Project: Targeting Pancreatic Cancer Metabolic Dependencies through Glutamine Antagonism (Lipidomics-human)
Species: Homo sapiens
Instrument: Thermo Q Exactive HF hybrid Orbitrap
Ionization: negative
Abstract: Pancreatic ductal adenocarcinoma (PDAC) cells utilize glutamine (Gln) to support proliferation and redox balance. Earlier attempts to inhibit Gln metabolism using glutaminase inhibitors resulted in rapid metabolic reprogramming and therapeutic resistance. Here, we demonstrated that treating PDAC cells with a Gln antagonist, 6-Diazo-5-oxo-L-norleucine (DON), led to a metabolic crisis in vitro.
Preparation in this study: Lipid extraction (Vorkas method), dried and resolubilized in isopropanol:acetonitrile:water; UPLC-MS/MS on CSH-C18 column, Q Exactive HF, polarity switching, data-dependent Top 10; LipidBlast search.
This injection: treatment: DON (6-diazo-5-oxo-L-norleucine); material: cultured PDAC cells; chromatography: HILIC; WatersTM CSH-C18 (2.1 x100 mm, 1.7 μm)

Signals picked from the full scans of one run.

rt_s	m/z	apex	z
705	182.102	2.9e4	-
706	121.432	9.6e4	-
706	122.984	8.6e4	-
706	94.996	7.7e4	-
706	77.722	7.3e4	-
706	80.964	4.5e4	-
706	152.011	4.0e4	-
706	164.071	3.5e4	-
706	168.042	3.5e4	-
706	174.009	3.2e4	-
706	181.013	3.2e4	-
706	180.066	2.2e4	-
706	121.510	2.2e4	-
706	284.267	2.2e4	-
706	238.016	2.0e4	-
708	132.056	9.9e4	-
708	301.064	5.0e4	-
708	77.762	4.0e4	-
708	90.954	3.7e4	-
708	137.103	2.4e4	-
709	95.960	1.2e5	-
709	267.072	7.5e4	-
709	121.478	6.4e4	-
709	152.010	5.0e4	-
709	183.061	3.9e4	-
709	77.968	3.6e4	-
709	77.712	3.1e4	-
710	74.024	1.3e5	-
710	106.040	1.1e5	-
710	137.068	5.4e4	-
710	154.095	3.3e4	-
710	156.942	2.9e4	-
710	92.024	2.2e4	-
710	511.123	2.1e4	-
710	152.926	2.1e4	-
712	121.500	7.8e4	-
712	152.533	6.4e4	-
712	96.986	5.2e4	-
712	96.951	4.9e4	-
712	154.027	4.7e4	-
712	78.945	3.9e4	-
712	182.103	2.7e4	-
712	119.016	2.6e4	-
712	486.080	2.6e4	-
712	192.997	2.2e4	-
713	156.029	1.0e5	-
713	121.476	7.1e4	-
713	77.768	5.4e4	-
713	112.039	5.1e4	-
713	292.059	2.8e4	-
713	133.026	2.5e4	-
714	154.011	1.4e5	-
714	116.070	1.1e5	-
714	94.996	9.1e4	-
714	136.036	4.7e4	-
714	90.986	4.0e4	-
714	131.670	2.9e4	-
714	132.390	2.7e4	-
714	181.013	2.5e4	-
714	139.044	2.2e4	-
715	287.049	9.9e4	-
715	121.497	9.9e4	-
715	187.987	9.8e4	-
715	121.453	9.5e4	-
715	214.104	8.4e4	-
715	77.755	8.3e4	-
715	77.732	7.2e4	-
715	125.899	6.4e4	-
715	121.475	5.8e4	-
715	76.981	3.0e4	-
715	198.953	2.3e4	-
715	168.027	2.1e4	-
716	126.904	2.4e4	-
718	137.010	7.3e4	-
718	77.733	6.6e4	-
718	118.050	5.6e4	-
718	157.122	4.1e4	-
718	236.030	3.8e4	-
718	308.098	3.5e4	-
718	80.964	3.4e4	-
718	119.016	2.4e4	-
719	121.477	5.0e4	-
720	121.499	7.4e4	-
720	77.027	5.6e4	-
720	124.006	4.3e4	-
720	154.947	2.9e4	-
720	135.969	2.6e4	-
720	77.762	2.2e4	-
722	77.734	5.3e4	-
722	105.037	4.8e4	-
722	147.029	4.2e4	-
722	112.985	4.0e4	-
722	307.114	3.6e4	-
722	521.131	3.2e4	-
722	270.005	2.5e4	-
722	162.069	2.4e4	-
723	121.498	7.6e4	-
723	165.019	6.3e4	-
723	154.026	6.1e4	-
723	217.082	5.5e4	-
